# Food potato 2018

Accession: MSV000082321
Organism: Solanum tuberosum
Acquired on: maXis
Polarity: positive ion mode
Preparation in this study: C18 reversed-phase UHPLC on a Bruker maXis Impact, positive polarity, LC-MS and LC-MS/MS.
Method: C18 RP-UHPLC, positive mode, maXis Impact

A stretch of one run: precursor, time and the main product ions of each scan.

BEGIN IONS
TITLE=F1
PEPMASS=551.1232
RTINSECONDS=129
135.040 7
163.039 100
164.040 7
231.017 6
393.048 9
411.058 13
429.071 16
548.229 5
549.220 8
549.284 5
END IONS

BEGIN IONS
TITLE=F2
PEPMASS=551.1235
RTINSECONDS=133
135.044 9
145.028 8
163.038 100
164.041 14
273.029 6
393.052 8
411.061 11
429.070 14
549.226 5
549.250 6
END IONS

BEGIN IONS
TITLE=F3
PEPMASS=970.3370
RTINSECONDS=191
147.044 14
293.102 23
336.122 10
354.134 100
355.137 22
498.177 6
516.186 33
517.190 10
808.282 6
970.336 18
END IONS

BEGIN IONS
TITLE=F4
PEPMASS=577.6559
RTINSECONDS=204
129.102 100
130.051 34
147.042 55
147.077 59
185.165 42
187.108 33
326.173 26
358.171 25
570.325 66
571.327 29
END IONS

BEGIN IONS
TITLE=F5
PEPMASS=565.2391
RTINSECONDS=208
147.044 100
148.046 12
165.066 8
253.120 14
271.057 10
273.141 12
293.101 13
439.170 7
562.255 18
563.230 11
END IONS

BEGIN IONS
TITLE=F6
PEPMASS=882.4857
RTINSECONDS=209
147.043 2
271.059 46
272.065 3
293.098 1
433.113 7
725.208 7
726.211 1
866.493 2
880.473 2
882.486 100
END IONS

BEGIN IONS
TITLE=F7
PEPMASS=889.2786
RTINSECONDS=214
147.044 39
271.060 100
272.063 15
293.102 28
294.104 6
433.113 15
725.209 17
726.213 7
885.501 7
887.261 7
END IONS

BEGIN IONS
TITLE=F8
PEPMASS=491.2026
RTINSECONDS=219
111.043 4
119.048 4
147.044 100
148.046 19
163.086 5
181.098 7
199.106 25
293.101 13
489.201 4
489.240 4
END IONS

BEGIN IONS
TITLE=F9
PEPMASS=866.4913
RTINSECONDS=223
147.043 1
864.479 1
866.490 100
END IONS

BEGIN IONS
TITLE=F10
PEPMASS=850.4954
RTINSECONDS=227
159.092 1
563.219 1
850.496 100
END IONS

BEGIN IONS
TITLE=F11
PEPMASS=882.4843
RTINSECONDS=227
159.091 3
271.060 81
272.063 8
433.113 12
725.207 13
870.525 3
878.455 12
879.459 21
880.465 18
882.486 100
END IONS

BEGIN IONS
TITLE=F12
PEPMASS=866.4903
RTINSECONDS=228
120.080 1
159.090 2
221.103 2
249.097 3
435.161 2
436.169 1
862.459 16
863.464 31
864.472 25
866.490 100
END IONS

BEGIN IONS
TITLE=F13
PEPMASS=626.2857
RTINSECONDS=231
414.975 2
456.989 2
477.988 2
478.991 4
540.006 3
541.006 12
559.023 4
622.029 7
623.032 100
624.034 26
END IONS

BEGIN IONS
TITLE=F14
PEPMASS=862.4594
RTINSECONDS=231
120.079 4
136.076 5
147.044 14
159.088 4
435.160 5
509.149 5
859.354 6
860.327 5
860.446 29
862.458 100
END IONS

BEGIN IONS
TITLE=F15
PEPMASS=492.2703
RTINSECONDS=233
134.042 6
145.049 6
260.077 11
278.087 6
342.149 6
398.342 100
399.343 27
400.346 7
489.198 6
490.212 6
END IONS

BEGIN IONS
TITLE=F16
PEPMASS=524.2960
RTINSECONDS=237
85.029 8
129.055 6
145.051 4
147.067 3
383.330 7
398.341 100
399.346 30
400.348 6
453.746 5
522.248 3
END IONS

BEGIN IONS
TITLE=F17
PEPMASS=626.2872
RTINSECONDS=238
85.030 4
213.008 3
279.039 8
383.330 7
541.006 10
559.025 4
622.028 5
623.033 100
624.034 28
626.287 4
END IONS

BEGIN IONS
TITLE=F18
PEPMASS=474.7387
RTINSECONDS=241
98.985 13
109.028 13
127.038 70
128.039 6
147.044 34
225.016 10
379.691 6
396.324 11
398.342 100
399.343 42
END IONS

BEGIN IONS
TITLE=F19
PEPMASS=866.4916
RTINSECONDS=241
866.491 100
END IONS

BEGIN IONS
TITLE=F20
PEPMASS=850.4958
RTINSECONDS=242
848.479 3
850.495 100
END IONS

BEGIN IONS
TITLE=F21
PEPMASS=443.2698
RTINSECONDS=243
85.029 5
129.054 4
398.342 100
399.345 31
400.348 5
END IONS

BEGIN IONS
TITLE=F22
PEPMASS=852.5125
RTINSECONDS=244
850.496 10
852.512 100
END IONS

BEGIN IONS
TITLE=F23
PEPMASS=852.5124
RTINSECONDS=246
850.497 1
852.513 100
END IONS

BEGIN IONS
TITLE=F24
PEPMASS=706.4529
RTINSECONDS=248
398.341 1
704.438 17
706.453 100
END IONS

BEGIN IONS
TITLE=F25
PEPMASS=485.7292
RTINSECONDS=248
98.984 17
111.043 6
127.039 6
164.994 7
209.020 14
243.028 9
265.008 7
398.342 100
399.344 30
412.702 8
END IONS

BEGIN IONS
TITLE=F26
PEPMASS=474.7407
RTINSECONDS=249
98.983 18
127.038 5
164.992 6
209.019 6
219.016 6
237.028 8
243.029 7
380.704 6
398.341 100
399.345 31
END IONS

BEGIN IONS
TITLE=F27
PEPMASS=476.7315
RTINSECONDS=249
98.983 14
164.995 11
201.008 8
219.016 20
237.027 16
308.679 11
380.699 10
381.202 9
398.343 100
399.341 27
END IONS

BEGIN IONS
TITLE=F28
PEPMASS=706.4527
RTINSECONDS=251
704.437 1
706.452 100
END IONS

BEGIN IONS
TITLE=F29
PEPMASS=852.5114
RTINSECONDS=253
849.491 2
850.495 54
852.511 100
END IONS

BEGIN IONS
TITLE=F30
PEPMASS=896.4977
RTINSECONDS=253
428.310 4
429.314 2
894.512 3
896.502 100
END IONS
